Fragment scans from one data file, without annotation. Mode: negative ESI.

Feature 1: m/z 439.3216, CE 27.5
- above 30% of base peak: 439.322
- below 5%: 391.300

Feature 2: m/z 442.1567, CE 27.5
- above 30% of base peak: 61.988

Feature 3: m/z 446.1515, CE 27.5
- above 30% of base peak: 61.988

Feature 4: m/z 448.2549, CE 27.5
- above 30% of base peak: 61.988, 285.038, 286.044
- 5-30%: 59.014, 78.959, 152.996, 284.033

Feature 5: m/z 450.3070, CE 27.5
- above 30% of base peak: 61.988

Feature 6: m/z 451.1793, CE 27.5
- above 30% of base peak: 61.988, 99.926, 100.934, 115.921, 116.929, 172.955
- 5-30%: 71.014, 84.939, 154.944, 451.184
- below 5%: 255.232

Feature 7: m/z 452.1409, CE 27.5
- above 30% of base peak: 61.988
- 5-30%: 59.014

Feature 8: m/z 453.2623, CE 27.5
- above 30% of base peak: 59.014, 61.988, 68.907, 135.045, 151.004, 167.034, 217.002, 285.041

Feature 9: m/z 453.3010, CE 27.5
- above 30% of base peak: 453.301
- below 5%: 61.988, 377.283

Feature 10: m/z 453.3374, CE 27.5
- above 30% of base peak: 453.337

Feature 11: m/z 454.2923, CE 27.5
- above 30% of base peak: 61.988

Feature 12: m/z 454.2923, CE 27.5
- above 30% of base peak: 61.988

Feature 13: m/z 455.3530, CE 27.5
- above 30% of base peak: 455.353
- below 5%: 69.484, 407.331

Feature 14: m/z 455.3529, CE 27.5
- above 30% of base peak: 455.353

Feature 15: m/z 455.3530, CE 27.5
- above 30% of base peak: 455.353

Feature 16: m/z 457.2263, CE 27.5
- above 30% of base peak: 100.934, 115.921
- 5-30%: 116.929, 172.955, 457.226
- below 5%: 99.926

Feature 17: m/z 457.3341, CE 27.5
- above 30% of base peak: 457.332
- below 5%: 59.014, 61.988, 162.839, 164.836, 174.992, 207.102, 208.107, 217.003, 293.211, 374.991, 439.315

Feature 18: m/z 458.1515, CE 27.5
- above 30% of base peak: 61.988

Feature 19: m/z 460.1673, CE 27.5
- above 30% of base peak: 61.988

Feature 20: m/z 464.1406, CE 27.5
- above 30% of base peak: 61.988

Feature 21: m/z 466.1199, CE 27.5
- above 30% of base peak: 61.988

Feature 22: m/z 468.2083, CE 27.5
- above 30% of base peak: 61.988

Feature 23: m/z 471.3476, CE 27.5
- above 30% of base peak: 471.348
- below 5%: 393.314, 405.317

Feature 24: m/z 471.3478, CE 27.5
- above 30% of base peak: 471.348
- below 5%: 69.237, 160.842

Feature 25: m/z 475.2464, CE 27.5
- above 30% of base peak: 162.839, 164.836
- 5-30%: 59.014, 61.988, 78.959, 141.017, 163.840, 247.870, 277.218, 279.233, 299.198, 315.194, 333.205, 386.975, 387.968, 475.249
- below 5%: 178.834, 223.134, 243.860, 307.300

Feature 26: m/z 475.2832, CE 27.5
- above 30% of base peak: 59.014, 61.988, 78.959, 277.217, 279.233, 415.660
- 5-30%: 96.936

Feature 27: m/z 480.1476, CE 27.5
- above 30% of base peak: 61.988
- below 5%: 59.014

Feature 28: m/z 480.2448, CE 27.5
- above 30% of base peak: 61.988

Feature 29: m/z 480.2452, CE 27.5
- above 30% of base peak: 61.988

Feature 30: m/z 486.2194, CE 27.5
- above 30% of base peak: 61.988
